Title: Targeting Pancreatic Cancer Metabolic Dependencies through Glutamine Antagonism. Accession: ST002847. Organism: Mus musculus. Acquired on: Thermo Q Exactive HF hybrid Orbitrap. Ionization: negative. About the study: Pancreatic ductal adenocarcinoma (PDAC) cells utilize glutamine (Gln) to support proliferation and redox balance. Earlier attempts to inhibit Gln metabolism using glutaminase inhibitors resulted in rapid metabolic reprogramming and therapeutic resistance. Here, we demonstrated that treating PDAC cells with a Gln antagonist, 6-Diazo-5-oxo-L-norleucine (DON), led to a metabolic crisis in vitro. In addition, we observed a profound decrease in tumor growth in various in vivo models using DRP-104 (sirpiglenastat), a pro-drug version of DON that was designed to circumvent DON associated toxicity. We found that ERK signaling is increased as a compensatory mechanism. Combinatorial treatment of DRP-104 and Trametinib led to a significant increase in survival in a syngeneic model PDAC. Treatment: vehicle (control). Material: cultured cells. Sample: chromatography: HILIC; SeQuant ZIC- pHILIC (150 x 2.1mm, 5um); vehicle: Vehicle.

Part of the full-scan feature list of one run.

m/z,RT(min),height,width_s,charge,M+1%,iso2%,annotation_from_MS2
137.103,0.05,1.9e5,7,-,-,-,
255.233,0.13,1.8e7,5,1,16,1,
281.248,0.13,1.1e7,5,1,12,-,
283.264,0.13,8.8e6,5,-,-,-,
121.028,0.13,4.4e6,5,1,3,-,
80.964,0.13,4.0e6,4,-,-,-,
253.217,0.13,2.8e6,5,1,8,-,
134.046,0.13,2.7e6,4,-,-,-,
233.154,0.13,2.3e6,5,1,7,-,
111.019,0.13,2.2e6,6,-,-,-,
227.201,0.13,1.9e6,5,1,7,-,
84.008,0.13,1.8e6,5,-,-,-,
87.044,0.13,1.5e6,9,1,2,-,
85.028,0.13,1.4e6,5,-,-,-,
98.023,0.13,1.2e6,9,-,-,-,
75.008,0.13,1.1e6,5,-,-,-,
125.034,0.13,1.1e6,5,-,-,-,
142.025,0.13,1.1e6,4,-,-,-,
149.046,0.13,8.8e5,8,-,-,-,
179.055,0.13,8.4e5,9,-,-,-,
73.028,0.13,7.9e5,11,-,-,-,
122.023,0.13,7.1e5,4,-,-,-,
102.055,0.13,6.9e5,5,-,-,-,
88.039,0.13,6.4e5,7,-,-,-,
297.242,0.13,5.1e5,5,1,14,-,
96.968,0.13,4.9e5,5,-,-,-,
199.169,0.13,4.9e5,11,1,11,-,
279.232,0.13,4.8e5,5,1,23,-,
135.044,0.13,4.5e5,5,-,-,-,
94.029,0.13,4.4e5,4,-,-,-,
129.091,0.13,4.0e5,11,-,-,-,
71.013,0.13,3.8e5,5,-,-,-,
269.212,0.13,3.8e5,5,1,8,-,
131.034,0.13,3.6e5,5,-,-,-,
156.041,0.13,3.5e5,5,-,-,-,
241.217,0.13,3.4e5,5,-,-,-,
127.050,0.13,3.2e5,4,-,-,-,
124.039,0.13,3.0e5,7,-,-,-,
110.024,0.13,2.7e5,12,-,-,-,
137.034,0.13,2.6e5,5,-,-,-,
309.279,0.13,2.6e5,5,-,-,-,
269.247,0.13,2.6e5,5,-,-,-,
136.039,0.13,2.4e5,5,-,-,-,
110.035,0.13,2.3e5,4,-,-,-,
86.024,0.13,2.2e5,12,-,-,-,
112.039,0.13,2.1e5,6,-,-,-,
267.232,0.13,1.9e5,5,-,-,-,
330.999,0.13,1.8e5,4,-,-,-,
303.232,0.13,1.8e5,5,1,32,-,
194.905,0.15,1.8e7,5,-,-,-,
94.979,0.15,5.8e6,8,-,-,-,
157.122,0.15,2.8e6,14,1,3,-,
93.000,0.15,2.0e6,12,-,-,-,
74.024,0.15,5.2e5,8,-,-,-,
114.901,0.15,3.7e5,7,-,-,-,
162.959,0.15,3.0e5,8,-,-,-,
135.944,0.15,1.8e5,8,-,-,-,
126.904,0.17,8.5e5,9,-,-,-,
215.009,0.17,2.1e5,11,-,-,-,
127.014,0.17,1.8e5,9,-,-,-,
219.175,0.20,1.7e6,12,1,8,-,
93.033,0.20,7.5e5,15,-,-,-,
165.040,0.20,4.5e5,8,-,-,-,
91.021,0.24,5.7e6,16,1,2,2,
114.935,0.24,3.9e5,10,-,-,-,
112.050,0.24,2.5e5,15,-,-,-,
106.040,0.26,1.1e6,6,-,-,-,
74.990,0.26,5.9e5,14,-,-,-,
107.035,0.26,2.6e5,5,-,-,-,
92.020,0.26,2.1e5,12,-,-,-,
83.024,0.26,1.9e5,6,-,-,-,
116.927,0.29,3.3e5,6,-,-,-,
106.040,0.46,1.5e6,5,1,2,-,
107.035,0.46,3.9e5,5,-,-,-,
109.039,0.46,2.7e5,5,-,-,-,
106.040,0.73,5.0e5,9,-,-,-,
194.868,1.31,2.2e5,103,-,-,-,
196.866,1.33,1.8e5,103,-,-,-,
135.970,1.54,5.0e5,118,-,-,-,
107.933,1.56,2.2e5,103,-,-,-,
105.935,1.59,5.0e5,113,-,-,-,
106.040,1.63,2.1e5,7,-,-,-,
128.009,2.05,2.8e6,119,1,2,-,
172.957,2.05,4.0e5,107,-,-,-,
170.996,2.12,3.5e5,108,-,-,-,
139.006,2.12,2.0e5,9,-,-,-,
123.901,2.18,6.5e5,72,-,-,-,
125.899,2.18,2.5e5,11,-,-,-,
465.304,2.26,2.4e6,12,1,22,3,
788.542,2.26,9.5e5,33,1,42,-,
760.511,2.26,4.8e5,24,1,37,8,
393.768,2.26,3.4e5,20,2,46,-,
463.264,2.26,2.1e5,13,2,45,-,
861.547,2.30,1.6e6,22,1,43,12,PI 36:2; C45H83O13P [M-H]-
773.532,2.30,1.3e6,15,1,42,11,
885.547,2.30,1.1e6,20,1,48,-,
887.562,2.30,9.0e5,24,1,44,-,PI 38:3; C47H85O13P [M-H]-
747.516,2.30,5.9e5,18,1,37,12,
745.500,2.30,4.7e5,15,1,43,-,
883.531,2.30,4.4e5,18,1,46,-,
